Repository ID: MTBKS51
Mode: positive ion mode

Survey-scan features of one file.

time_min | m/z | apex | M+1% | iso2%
15.48 | 409.333 | 5.1e1 | - | -
15.48 | 165.991 | 4.6e1 | - | -
15.49 | 144.983 | 1.2e2 | - | -
15.49 | 561.498 | 1.1e2 | - | -
15.49 | 575.514 | 9.6e1 | - | -
15.49 | 501.390 | 6.1e1 | - | -
15.49 | 433.330 | 5.6e1 | - | -
15.49 | 633.594 | 5.5e1 | - | -
15.49 | 541.422 | 5.3e1 | - | -
15.49 | 499.386 | 4.7e1 | - | -
15.49 | 489.316 | 4.0e1 | - | -
15.49 | 103.956 | 3.6e1 | - | -
15.50 | 556.446 | 1.2e2 | - | -
15.50 | 684.581 | 6.0e1 | - | -
15.50 | 499.379 | 5.4e1 | - | -
15.50 | 675.615 | 4.3e1 | - | -
15.50 | 625.624 | 4.2e1 | - | -
15.50 | 533.335 | 4.1e1 | - | -
15.51 | 523.475 | 1.4e2 | - | -
15.51 | 484.466 | 1.4e2 | - | -
15.51 | 584.476 | 1.3e2 | - | -
15.51 | 478.423 | 1.2e2 | - | -
15.51 | 547.480 | 1.1e2 | - | -
15.51 | 596.579 | 1.0e2 | - | -
15.51 | 573.491 | 8.5e1 | - | -
15.51 | 644.581 | 8.0e1 | - | -
15.51 | 746.532 | 7.7e1 | - | -
15.51 | 540.422 | 7.0e1 | - | -
15.51 | 440.406 | 6.3e1 | - | -
15.51 | 439.376 | 6.0e1 | - | -
15.51 | 690.649 | 5.0e1 | - | -
15.51 | 377.308 | 3.6e1 | - | -
15.52 | 537.499 | 1.4e2 | - | -
15.52 | 618.570 | 1.2e2 | - | -
15.52 | 470.454 | 1.1e2 | - | -
15.52 | 658.491 | 1.1e2 | - | -
15.52 | 436.361 | 7.1e1 | - | -
15.52 | 145.956 | 6.7e1 | - | -
15.52 | 568.460 | 6.5e1 | - | -
15.52 | 282.273 | 5.8e1 | - | -
15.52 | 627.540 | 4.0e1 | - | -
15.52 | 158.966 | 3.8e1 | - | -
15.53 | 186.977 | 1.2e2 | - | -
15.53 | 579.542 | 8.5e1 | - | -
15.53 | 454.419 | 8.4e1 | - | -
15.53 | 615.492 | 8.1e1 | - | -
15.53 | 503.417 | 6.1e1 | - | -
15.53 | 421.332 | 6.1e1 | - | -
15.53 | 515.417 | 5.8e1 | - | -
15.53 | 617.559 | 5.8e1 | - | -
15.53 | 141.958 | 5.5e1 | - | -
15.53 | 425.363 | 5.5e1 | - | -
15.53 | 647.604 | 5.4e1 | - | -
15.53 | 716.526 | 4.5e1 | - | -
15.53 | 291.246 | 4.5e1 | - | -
15.53 | 660.470 | 4.0e1 | - | -
15.53 | 666.673 | 3.4e1 | - | -
15.53 | 445.312 | 9.7e1 | - | -
15.53 | 630.571 | 8.6e1 | - | -
15.53 | 660.618 | 6.0e1 | - | -
15.53 | 645.577 | 5.9e1 | - | -
15.53 | 658.603 | 5.2e1 | - | -
15.53 | 474.387 | 5.0e1 | - | -
15.53 | 680.661 | 3.4e1 | - | -
15.53 | 707.462 | 3.4e1 | - | -
15.53 | 704.679 | 3.3e1 | - | -
15.54 | 478.419 | 1.3e2 | - | -
15.54 | 542.428 | 1.2e2 | - | -
15.54 | 533.463 | 1.1e2 | - | -
15.54 | 490.418 | 1.0e2 | - | -
15.54 | 485.372 | 8.0e1 | - | -
15.54 | 619.570 | 6.8e1 | - | -
15.54 | 664.630 | 6.2e1 | - | -
15.54 | 450.389 | 6.2e1 | - | -
15.54 | 489.398 | 5.9e1 | - | -
15.54 | 626.530 | 5.8e1 | - | -
15.54 | 436.372 | 5.0e1 | - | -
15.54 | 394.329 | 5.0e1 | - | -
15.54 | 322.289 | 3.2e1 | - | -
15.55 | 594.564 | 1.3e2 | - | -
15.55 | 642.549 | 9.2e1 | - | -
15.55 | 624.597 | 8.4e1 | - | -
15.55 | 587.509 | 7.5e1 | - | -
15.55 | 609.595 | 5.6e1 | - | -
15.55 | 583.474 | 4.0e1 | - | -
15.56 | 544.465 | 1.3e2 | - | -
15.56 | 698.605 | 5.0e1 | - | -
15.56 | 426.383 | 4.8e1 | - | -
15.56 | 655.548 | 4.5e1 | - | -
15.56 | 434.356 | 4.4e1 | - | -
15.57 | 702.509 | 9.8e1 | 54 | -
15.57 | 481.440 | 9.7e1 | - | -
15.57 | 601.512 | 8.5e1 | - | -
15.57 | 503.407 | 6.1e1 | - | -
15.57 | 408.342 | 5.5e1 | - | -
15.57 | 471.344 | 4.6e1 | - | -
15.57 | 419.318 | 3.9e1 | - | -
15.58 | 507.450 | 1.2e2 | - | -
15.58 | 483.448 | 9.9e1 | - | -
15.58 | 600.522 | 9.8e1 | - | -
